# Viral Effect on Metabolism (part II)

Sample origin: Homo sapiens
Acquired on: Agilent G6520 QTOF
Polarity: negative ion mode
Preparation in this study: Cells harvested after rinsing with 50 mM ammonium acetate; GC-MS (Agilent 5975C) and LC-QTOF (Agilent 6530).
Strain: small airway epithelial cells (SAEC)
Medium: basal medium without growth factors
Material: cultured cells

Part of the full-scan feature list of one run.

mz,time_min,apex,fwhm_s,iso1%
929.545,26.63,1.2e3,20,73
931.520,26.63,1.1e3,15,-
137.937,26.66,2.0e3,57,-
116.998,26.66,1.4e3,126,-
253.215,26.66,1.2e3,5,-
446.272,26.66,1.2e3,12,-
511.272,26.68,1.5e3,8,-
262.075,26.68,1.3e3,10,-
610.347,26.70,1.7e3,13,-
297.201,26.70,1.4e3,13,-
423.276,26.71,2.7e3,47,39
272.032,26.71,1.2e3,26,-
361.190,26.71,1.1e3,21,-
409.278,26.73,2.0e3,13,-
617.360,26.73,1.3e3,16,57
515.279,26.73,1.1e3,17,-
460.306,26.75,1.9e3,18,-
490.295,26.75,1.6e3,14,-
775.434,26.75,1.5e3,45,-
571.249,26.75,1.4e3,14,-
491.294,26.75,1.3e3,16,-
347.212,26.76,2.4e3,68,31
262.078,26.76,1.6e3,7,-
492.323,26.76,1.5e3,23,-
392.240,26.76,1.4e3,20,-
134.974,26.76,1.3e3,17,-
168.966,26.78,1.6e3,14,-
571.240,26.78,1.3e3,24,-
798.501,26.78,1.2e3,8,-
301.235,26.80,2.0e3,35,-
178.987,26.80,1.4e3,20,-
337.234,26.80,1.3e3,25,-
316.261,26.80,1.2e3,11,-
287.222,26.81,1.7e3,27,-
757.431,26.81,1.5e3,55,-
430.249,26.81,1.3e3,39,-
699.427,26.81,1.3e3,45,-
624.405,26.83,2.3e3,31,-
490.305,26.83,2.2e3,38,-
625.396,26.83,2.1e3,46,-
406.248,26.83,1.8e3,46,-
650.419,26.83,1.5e3,30,-
500.271,26.83,1.3e3,13,-
263.038,26.83,1.3e3,8,-
513.281,26.83,1.2e3,7,-
759.394,26.83,1.1e3,22,-
365.229,26.85,3.6e3,42,-
450.313,26.85,3.6e3,48,-
364.238,26.85,3.0e3,44,-
755.458,26.85,2.7e3,101,48
477.328,26.85,2.6e3,44,-
261.129,26.85,1.9e3,38,-
462.288,26.85,1.8e3,22,-
601.351,26.85,1.4e3,36,-
297.220,26.85,1.4e3,5,-
438.967,26.85,1.2e3,10,-
359.201,26.85,1.2e3,44,-
344.992,26.86,3.4e3,17,-
1120.243,26.86,1.8e3,11,-
495.285,26.86,1.6e3,39,50
593.335,26.86,1.6e3,61,-
451.309,26.86,1.5e3,22,-
601.345,26.86,1.5e3,20,-
663.349,26.86,1.5e3,43,-
773.467,26.86,1.4e3,58,-
611.351,26.86,1.3e3,19,56
623.356,26.86,1.1e3,33,-
647.358,26.86,1.1e3,31,-
391.251,26.88,3.0e3,44,-
489.291,26.88,2.9e3,44,-
565.324,26.88,2.6e3,49,-
415.277,26.88,2.1e3,40,-
420.262,26.88,1.8e3,21,-
392.244,26.88,1.5e3,16,-
478.315,26.88,1.4e3,15,-
665.336,26.88,1.4e3,37,-
488.285,26.88,1.4e3,17,-
589.360,26.88,1.1e3,26,-
475.302,26.90,3.0e3,53,-
448.270,26.90,2.8e3,63,-
1120.019,26.90,2.0e3,7,-
232.177,26.90,1.9e3,27,-
511.287,26.90,1.5e3,25,-
225.073,26.90,1.5e3,10,-
617.369,26.90,1.4e3,10,-
429.265,26.90,1.4e3,46,-
470.257,26.90,1.4e3,23,-
291.215,26.90,1.2e3,32,-
548.292,26.90,1.1e3,47,-
583.343,26.91,3.2e3,47,-
474.281,26.91,2.2e3,40,-
499.283,26.91,2.0e3,35,-
1120.144,26.91,1.8e3,9,-
287.226,26.91,1.6e3,31,-
436.283,26.91,1.6e3,16,-
517.285,26.91,1.5e3,23,-
563.355,26.91,1.5e3,57,-
389.267,26.91,1.5e3,28,-
1119.916,26.91,1.5e3,10,-
235.111,26.91,1.5e3,27,-
272.031,26.91,1.2e3,11,-
608.383,26.93,2.5e3,92,-
497.283,26.93,2.1e3,30,-
538.326,26.93,1.8e3,37,-
515.287,26.93,1.7e3,24,-
584.332,26.93,1.6e3,52,-
502.349,26.93,1.6e3,25,-
278.155,26.93,1.4e3,56,-
199.170,26.93,1.4e3,10,-
287.045,26.93,1.3e3,118,-
465.285,26.93,1.3e3,31,-
626.382,26.93,1.2e3,13,-
488.964,26.93,1.1e3,17,-
430.974,26.95,3.5e3,10,-
432.264,26.95,3.3e3,207,-
487.285,26.95,3.0e3,38,-
414.253,26.95,3.0e3,126,-
494.969,26.95,2.7e3,9,-
460.302,26.95,1.8e3,43,-
404.233,26.95,1.8e3,87,-
431.273,26.95,1.4e3,32,-
544.965,26.96,3.1e3,8,-
592.332,26.96,2.7e3,66,-
480.969,26.96,2.1e3,10,-
236.177,26.96,2.0e3,34,-
485.269,26.96,1.7e3,7,-
178.046,26.96,1.2e3,22,-
574.311,26.96,1.1e3,60,-
594.963,26.98,3.1e3,9,-
644.959,26.98,2.8e3,14,-
192.070,26.98,2.7e3,124,-
418.252,26.98,2.4e3,108,-
530.967,26.98,2.0e3,17,-
635.364,26.98,1.8e3,53,-
580.964,26.98,1.6e3,19,-
117.000,26.98,1.6e3,185,-
514.297,26.98,1.5e3,24,-
617.360,26.98,1.4e3,27,-
472.259,26.98,1.2e3,32,-
539.311,26.98,1.1e3,8,-
220.065,27.00,2.4e3,120,-
291.102,27.00,2.4e3,112,-
263.041,27.00,1.6e3,13,-
199.172,27.00,1.5e3,8,-
564.344,27.00,1.4e3,114,-
235.114,27.00,1.3e3,11,-
451.304,27.00,1.2e3,7,-
145.033,27.00,1.1e3,50,-
202.055,27.01,3.6e3,110,-
566.318,27.01,1.6e3,39,-
350.109,27.01,1.4e3,16,-
513.283,27.01,1.3e3,42,-
268.155,27.01,1.3e3,33,-
401.288,27.01,1.2e3,9,-
273.239,27.01,1.1e3,45,-
303.225,27.01,1.1e3,18,-
500.658,27.01,1.1e3,11,-
419.275,27.03,2.9e3,26,-
249.977,27.03,2.3e3,28,-
445.288,27.03,2.1e3,30,-
392.242,27.03,1.5e3,17,-
168.965,27.03,1.3e3,26,-
501.260,27.03,1.1e3,6,-
304.171,27.05,2.4e3,76,-
485.274,27.05,1.4e3,8,-
637.356,27.05,1.3e3,45,-
488.288,27.05,1.3e3,42,-
211.064,27.06,1.5e3,19,-
420.256,27.06,1.4e3,10,-
603.345,27.06,1.4e3,37,-
269.246,27.06,1.1e3,26,-
437.269,27.06,1.1e3,27,-
297.154,27.08,2.4e3,11,-
241.218,27.08,2.4e3,27,-
225.077,27.08,1.7e3,12,-
311.172,27.08,1.6e3,14,-
297.198,27.08,1.5e3,7,-
214.914,27.08,1.3e3,22,-
456.252,27.08,1.1e3,6,-
337.229,27.10,1.2e3,19,-
611.342,27.10,1.1e3,21,-
365.111,27.11,1.9e3,35,-
383.121,27.11,1.6e3,34,-
195.040,27.13,1.2e3,8,-
469.260,27.13,1.2e3,18,-
237.091,27.13,1.1e3,16,-
462.284,27.15,1.5e3,9,-
436.279,27.15,1.4e3,25,-
517.285,27.15,1.4e3,11,-
203.056,27.15,1.1e3,11,-
341.033,27.15,1.1e3,9,-
470.254,27.16,2.4e3,22,-
457.281,27.16,1.5e3,43,-
215.036,27.16,1.3e3,41,-
469.250,27.16,1.3e3,11,-
235.111,27.16,1.3e3,20,-
483.270,27.16,1.2e3,19,-
350.112,27.16,1.2e3,51,-
430.250,27.16,1.1e3,49,-
491.301,27.16,1.1e3,10,-
